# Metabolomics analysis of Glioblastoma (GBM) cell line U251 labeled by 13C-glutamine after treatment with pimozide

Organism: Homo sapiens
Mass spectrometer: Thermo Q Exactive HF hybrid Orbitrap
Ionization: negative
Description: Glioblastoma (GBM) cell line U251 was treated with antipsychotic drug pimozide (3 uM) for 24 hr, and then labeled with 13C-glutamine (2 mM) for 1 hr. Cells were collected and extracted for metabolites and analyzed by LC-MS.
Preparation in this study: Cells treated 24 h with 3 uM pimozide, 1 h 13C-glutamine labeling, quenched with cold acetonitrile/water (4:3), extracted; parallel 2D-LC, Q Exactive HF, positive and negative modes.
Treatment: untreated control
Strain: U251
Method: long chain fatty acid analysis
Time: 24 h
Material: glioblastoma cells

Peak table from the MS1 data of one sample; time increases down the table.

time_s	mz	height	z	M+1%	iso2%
724	331.286	5.4e4	-	-	-
724	667.403	5.6e4	-	-	-
724	553.396	1.8e5	-	-	-
724	367.264	1.3e5	-	-	-
724	374.292	3.7e5	1	20	-
724	388.308	8.3e4	-	-	-
725	666.399	1.6e5	-	-	-
725	554.400	5.7e4	-	-	-
725	386.291	5.6e4	-	-	-
725	644.359	8.1e4	-	-	-
725	630.379	5.7e4	-	-	-
725	505.353	5.4e4	-	-	-
725	616.364	8.0e4	-	-	-
725	341.179	8.9e4	-	-	-
725	544.379	5.6e4	-	-	-
726	298.247	2.7e5	-	-	-
726	368.281	5.5e4	-	-	-
726	576.331	5.6e4	-	-	-
726	197.390	5.4e4	-	-	-
727	622.373	7.2e4	1	39	-
727	384.276	1.7e5	1	14	-
727	597.386	1.1e5	-	-	-
727	483.318	8.1e4	-	-	-
727	562.314	3.0e5	1	24	-
727	774.498	1.5e5	1	48	-
727	680.416	8.2e4	-	-	-
727	630.301	6.9e4	-	-	-
727	734.463	6.8e4	-	-	-
727	580.236	2.1e5	1	43	-
727	706.432	1.2e5	-	-	-
727	611.402	1.1e5	-	-	-
727	754.455	1.1e5	-	-	-
727	768.471	7.4e4	-	-	-
727	352.177	6.4e4	-	-	-
728	693.420	9.3e4	1	35	-
728	416.375	1.3e5	1	28	-
728	243.197	6.6e4	-	-	-
728	402.359	1.5e5	1	23	-
728	281.212	9.2e4	-	-	-
728	276.160	1.4e5	-	-	-
728	678.400	1.2e5	-	-	-
728	365.235	7.1e4	-	-	-
729	321.244	5.5e4	-	-	-
729	506.362	7.7e4	-	-	-
729	598.310	5.6e4	-	-	-
729	414.268	7.6e4	-	-	-
730	227.192	7.2e4	-	-	-
730	453.297	1.5e5	1	34	-
730	533.290	1.4e5	-	-	-
730	388.307	5.4e4	-	-	-
730	226.190	1.6e5	-	-	-
730	771.533	1.3e5	1	48	13
730	577.277	7.6e4	-	-	-
730	323.145	6.9e4	-	-	-
730	397.308	1.3e5	-	-	-
730	377.201	9.0e4	-	-	-
731	273.186	1.1e5	-	-	-
731	323.259	1.4e5	1	14	-
731	591.337	2.8e5	1	28	-
731	428.284	7.9e4	-	-	-
731	567.374	3.3e5	-	-	-
731	595.280	2.9e5	1	39	14
731	619.372	2.4e5	1	39	9
731	636.350	1.3e5	1	48	-
731	487.254	7.1e4	-	-	-
731	445.296	5.7e4	-	-	-
731	683.035	5.7e4	-	-	-
731	565.362	2.3e5	1	31	-
731	650.367	2.2e5	1	29	-
731	327.254	2.0e5	1	26	-
731	640.294	1.4e5	1	38	-
731	508.342	8.1e4	-	-	-
731	196.025	7.1e4	-	-	-
731	599.320	9.4e4	1	39	-
731	690.436	6.3e4	1	29	-
731	687.357	6.2e4	-	-	-
731	558.334	6.4e4	-	-	-
731	606.355	1.3e5	1	29	-
732	371.291	8.2e4	-	-	-
732	727.537	6.6e4	1	24	-
732	564.347	1.1e5	-	-	-
732	239.202	5.7e4	-	-	-
733	250.189	3.1e5	1	11	-
733	632.395	1.9e5	1	39	-
733	300.263	9.1e4	-	-	-
733	577.360	3.1e5	1	32	-
733	618.379	3.1e5	-	-	-
733	264.160	8.1e4	-	-	-
733	381.247	3.1e5	1	26	-
733	554.286	1.5e5	-	-	-
734	485.279	3.5e5	1	26	-
734	692.416	2.1e5	-	-	-
734	676.424	8.2e4	1	43	-
734	557.289	7.4e4	-	-	-
734	642.379	1.3e5	1	44	-
734	483.333	6.3e4	-	-	-
734	656.395	7.6e4	1	41	-
735	625.327	7.6e4	-	-	-
735	561.269	1.0e5	1	38	-
735	414.268	6.4e4	1	39	-
735	575.285	8.0e4	1	34	-
735	506.325	2.8e5	1	31	-
735	506.362	7.0e4	-	-	-
736	546.281	1.2e5	1	32	-
736	545.276	9.1e4	-	-	-
736	406.292	6.4e4	-	-	-
736	340.203	1.9e5	-	-	-
736	658.420	6.0e4	1	46	-
736	405.286	2.7e5	-	-	-
736	319.228	1.1e5	-	-	-
736	559.291	7.9e4	-	-	-
736	476.314	6.3e4	-	-	-
736	419.302	2.2e5	1	26	-
736	226.190	1.5e5	-	-	-
737	337.184	7.0e4	-	-	-
737	342.114	6.9e4	-	-	-
737	406.263	1.3e5	-	-	-
737	519.149	1.4e5	-	-	-
737	549.302	5.8e4	-	-	-
737	499.166	1.0e5	-	-	-
738	298.247	3.7e5	-	-	-
738	533.288	2.7e5	-	-	-
738	385.308	7.1e4	-	-	-
738	650.442	3.1e5	1	34	-
738	534.291	8.4e4	1	34	-
738	548.298	1.9e5	-	-	-
738	580.268	7.2e4	-	-	-
738	376.253	5.8e4	-	-	-
739	594.378	1.8e5	1	38	-
739	529.304	3.0e5	-	-	-
739	273.234	1.6e5	1	16	-
739	648.389	1.4e5	1	38	-
739	433.245	1.0e5	-	-	-
739	430.296	9.4e4	-	-	-
739	283.228	7.4e4	-	-	-
739	648.292	5.6e4	-	-	-
739	416.280	1.5e5	1	38	-
739	608.394	1.1e5	1	35	-
739	533.165	7.2e4	-	-	-
739	432.242	3.7e5	-	-	-
739	459.311	7.2e4	-	-	-
739	666.400	1.3e5	-	-	-
740	432.294	7.9e4	-	-	-
740	410.162	1.1e5	-	-	-
740	548.430	6.8e4	-	-	-
740	489.190	5.5e4	-	-	-
740	431.292	3.1e5	-	-	-
740	556.268	1.2e5	1	32	-
740	438.267	1.2e5	1	38	-
740	465.101	9.8e4	1	33	-
740	341.178	7.8e4	-	-	-
740	461.159	5.9e4	-	-	-
740	394.175	1.7e5	-	-	-
740	611.439	5.7e4	-	-	-
741	673.359	2.1e5	1	40	-
741	425.109	3.1e5	1	30	11
741	638.405	5.7e4	-	-	-
741	537.015	5.7e4	-	-	-
741	513.181	6.5e4	-	-	-
741	216.854	6.6e4	-	-	-
742	535.347	2.4e5	-	-	-
742	475.175	1.1e5	1	28	-
742	564.427	6.1e4	-	-	-
742	521.332	2.8e5	1	30	-
742	678.397	8.5e4	1	38	-
742	333.220	8.8e4	-	-	-
742	536.350	7.9e4	-	-	-
742	758.422	6.0e4	-	-	-
742	262.096	1.2e5	-	-	-
742	271.191	1.6e5	1	21	-
742	264.992	9.0e4	-	-	-
743	573.332	7.9e4	-	-	-
743	705.483	6.1e4	1	38	-
743	347.259	7.0e4	-	-	-
743	296.231	1.2e5	-	-	-
743	598.312	1.7e5	-	-	-
743	341.213	8.5e4	-	-	-
743	630.251	8.1e4	1	43	-
744	251.202	5.5e4	-	-	-
744	612.328	1.5e5	1	43	-
744	506.288	1.1e5	1	30	-
744	681.325	1.1e5	1	37	-
744	321.243	8.8e4	-	-	-
745	601.326	3.1e5	-	-	-
745	699.246	6.8e4	-	-	-
745	521.276	1.5e5	-	-	-
745	667.308	9.4e4	1	34	-
745	402.322	9.8e4	1	15	-
745	602.329	6.2e4	-	-	-
745	387.275	3.4e5	1	22	14
745	388.307	1.5e5	1	27	-
745	505.389	6.6e4	-	-	-
745	519.405	5.9e4	-	-	-
745	421.296	6.3e4	-	-	-
746	438.268	1.0e5	1	31	-
746	285.243	2.9e5	-	-	-
746	323.260	9.9e4	-	-	-
747	593.339	1.2e5	-	-	-
747	700.383	6.4e4	-	-	-
747	466.330	2.9e5	1	28	-
747	397.259	8.8e4	1	30	-
748	521.334	1.6e5	1	30	-
748	535.349	1.5e5	-	-	-
748	629.332	9.0e4	1	30	-
748	411.275	7.8e4	1	31	-
748	449.135	6.7e4	-	-	-
748	611.322	1.7e5	-	-	-
749	480.309	8.8e4	-	-	-
749	349.206	7.5e4	-	-	-
749	464.314	1.4e5	1	29	-
750	315.254	1.4e5	-	-	-
750	433.103	2.4e5	1	37	26
750	387.097	2.3e5	1	36	21
750	497.324	7.8e4	1	38	-
750	475.343	3.3e5	1	32	9
750	483.308	1.2e5	1	33	-
750	648.391	1.2e5	1	41	-
750	594.338	1.0e5	1	28	-
750	412.343	7.7e4	-	-	-
750	311.202	6.0e4	-	-	-
751	692.420	7.6e4	-	-	-
751	458.327	7.5e4	1	37	-
751	494.361	6.6e4	-	-	-
751	626.314	8.8e4	1	48	-
751	650.405	8.6e4	-	-	-
751	398.328	1.2e5	1	26	-
751	551.383	1.3e5	-	-	-
751	536.299	7.9e4	-	-	-
751	622.372	1.4e5	1	32	-
751	636.388	1.8e5	1	33	-
751	558.292	5.9e4	-	-	-
752	227.129	5.6e4	-	-	-
752	211.134	6.5e4	-	-	-
752	507.329	3.3e5	1	18	-
752	758.426	5.7e4	-	-	-
752	557.289	1.8e5	-	-	-
752	356.281	1.4e5	1	23	-
752	367.286	1.1e5	-	-	-
752	358.297	3.7e5	1	23	-
752	680.417	1.6e5	-	-	-
752	694.432	1.0e5	-	-	-
752	508.377	8.3e4	-	-	-
752	345.244	1.7e5	1	22	-
752	672.296	6.0e4	-	-	-
753	299.260	3.7e5	1	21	-
753	577.277	1.3e5	1	30	-
753	358.239	3.0e5	1	28	-
753	591.293	1.0e5	1	37	-
753	413.291	7.9e4	1	27	-
753	609.215	6.5e4	-	-	-
753	681.420	6.6e4	-	-	-
754	370.145	8.6e4	1	28	-
754	692.416	9.0e4	-	-	-
754	187.098	7.9e4	-	-	-
754	275.202	7.1e4	-	-	-
755	298.247	2.8e5	-	-	-
755	434.321	1.3e5	-	-	-
755	323.145	1.0e5	-	-	-
755	676.379	6.3e4	-	-	-
755	448.336	1.1e5	-	-	-
755	403.307	2.8e5	1	24	-
755	417.322	2.3e5	1	27	-
755	648.296	1.2e5	1	35	-
755	650.443	1.4e5	1	43	-
755	249.186	6.5e4	-	-	-
756	614.309	6.0e4	-	-	-
756	695.343	2.3e5	1	35	-
756	546.318	2.4e5	1	29	-
756	564.241	1.7e5	1	36	-
757	370.260	1.2e5	1	24	-
757	456.242	1.1e5	-	-	-
758	363.231	9.6e4	-	-	-
758	356.281	1.4e5	-	-	-
758	313.238	1.7e5	-	-	-
758	634.372	1.4e5	-	-	-
758	525.200	6.7e4	-	-	-
759	369.216	5.6e4	-	-	-
759	574.315	1.5e5	1	32	-
759	620.355	1.0e5	-	-	-
759	368.220	2.2e5	-	-	-
759	492.346	5.5e4	-	-	-
759	479.278	1.4e5	1	30	-
759	648.387	5.5e4	-	-	-
759	429.286	7.3e4	-	-	-
759	624.300	5.9e4	1	60	-
759	551.369	8.0e4	-	-	-
760	372.161	1.1e5	-	-	-
760	539.335	8.0e4	-	-	-
760	546.364	9.3e4	-	-	-
760	497.285	9.1e4	-	-	-
760	621.298	5.7e4	-	-	-
760	624.226	1.6e5	-	-	-
760	559.304	1.5e5	1	34	-
760	476.279	8.7e4	-	-	-
760	415.323	1.6e5	1	32	-
760	410.291	1.5e5	1	21	-
760	275.202	6.8e4	-	-	-
760	548.291	6.1e4	-	-	-
760	523.286	5.9e4	-	-	-
760	631.369	5.9e4	-	-	-
761	547.283	2.0e5	-	-	-
761	403.307	1.6e5	-	-	-
761	417.322	1.3e5	-	-	-
761	495.271	9.3e4	-	-	-
761	554.291	9.1e4	-	-	-
761	321.244	1.2e5	-	-	-
761	628.282	7.3e4	-	-	-
761	625.228	6.5e4	-	-	-
761	405.322	5.5e4	-	-	-
761	506.326	1.7e5	1	32	-
762	448.336	6.2e4	-	-	-
762	697.357	5.8e4	-	-	-
762	434.320	6.1e4	-	-	-
762	283.228	9.0e4	-	-	-
762	614.268	8.4e4	1	31	-
762	361.259	6.2e4	-	-	-
762	431.301	1.6e5	-	-	-
762	407.262	1.2e5	-	-	-
762	445.317	1.1e5	1	27	-
762	390.251	9.4e4	1	26	-
762	375.275	6.7e4	-	-	-
762	635.378	5.8e4	-	-	-
762	540.368	5.6e4	-	-	-
763	464.278	2.5e5	1	23	-
763	579.390	1.8e5	1	37	-
763	647.320	9.4e4	-	-	-
763	652.421	1.3e5	1	40	-
763	542.289	1.1e5	-	-	-
763	629.334	8.2e4	-	-	-
764	535.304	3.2e5	1	36	11
764	389.181	1.6e5	-	-	-
764	692.421	8.3e4	-	-	-
764	666.435	7.7e4	-	-	-
765	597.306	1.7e5	-	-	-
765	520.304	7.8e4	-	-	-
765	478.294	6.2e4	-	-	-
765	353.216	6.2e4	-	-	-
765	628.420	3.6e5	-	-	-
765	594.378	1.2e5	1	33	-
765	608.395	6.3e4	-	-	-
765	642.437	2.2e5	1	34	-
765	211.134	9.7e4	-	-	-
765	629.425	1.4e5	1	20	-
766	701.249	7.3e4	-	-	-
766	739.239	6.6e4	1	45	-
766	537.365	5.5e4	-	-	-
766	532.341	6.6e4	-	-	-
767	407.263	1.3e5	1	26	-
767	436.252	1.1e5	-	-	-
767	295.228	2.0e5	-	-	-
767	538.314	1.3e5	-	-	-
767	550.315	6.1e4	-	-	-
767	690.438	9.3e4	-	-	-
767	447.333	3.0e5	1	28	-
767	615.318	6.4e4	1	23	-
768	749.315	9.8e4	1	44	-
768	682.328	1.8e5	-	-	-
768	556.303	1.8e5	-	-	-
768	323.259	1.6e5	1	29	-
768	478.330	6.9e4	-	-	-
768	392.281	5.9e4	-	-	-
769	412.344	2.5e5	1	26	-
769	235.001	5.6e4	-	-	-
769	389.282	2.0e5	1	25	28
769	305.213	9.1e4	-	-	-
769	733.416	8.6e4	1	42	-
769	747.432	8.6e4	1	48	-
769	717.519	1.0e5	1	42	-
769	598.314	9.1e4	-	-	-
769	241.218	7.3e4	-	-	-
769	363.231	1.0e5	-	-	-
769	370.260	9.9e4	-	-	-
770	282.945	6.1e4	-	-	-
770	429.286	9.7e4	1	18	-
770	713.435	1.1e5	-	-	-
770	372.989	8.2e4	-	-	-
770	360.970	7.4e4	-	-	-
771	727.450	1.1e5	-	-	-
771	319.190	1.7e5	-	-	-
771	358.973	1.2e5	-	-	-
771	255.215	1.7e5	1	19	-
771	297.208	1.3e5	1	21	-
771	356.976	8.1e4	-	-	-
771	505.142	5.6e4	-	-	-
771	333.204	1.1e5	-	-	-
771	650.341	2.4e5	-	-	-
771	380.130	6.1e4	-	-	-
772	435.211	1.8e5	1	26	-
772	418.318	6.9e4	-	-	-
772	412.253	1.6e5	-	-	-
772	651.343	6.6e4	-	-	-
773	353.234	1.5e5	1	26	-
773	371.153	7.8e4	-	-	-
773	633.037	7.6e4	-	-	-
773	580.399	5.7e4	-	-	-
773	354.150	1.7e5	1	28	-
773	608.377	6.1e4	1	58	-
774	339.218	2.9e5	1	21	-
774	558.321	1.8e5	-	-	-
774	543.463	1.5e5	1	37	-
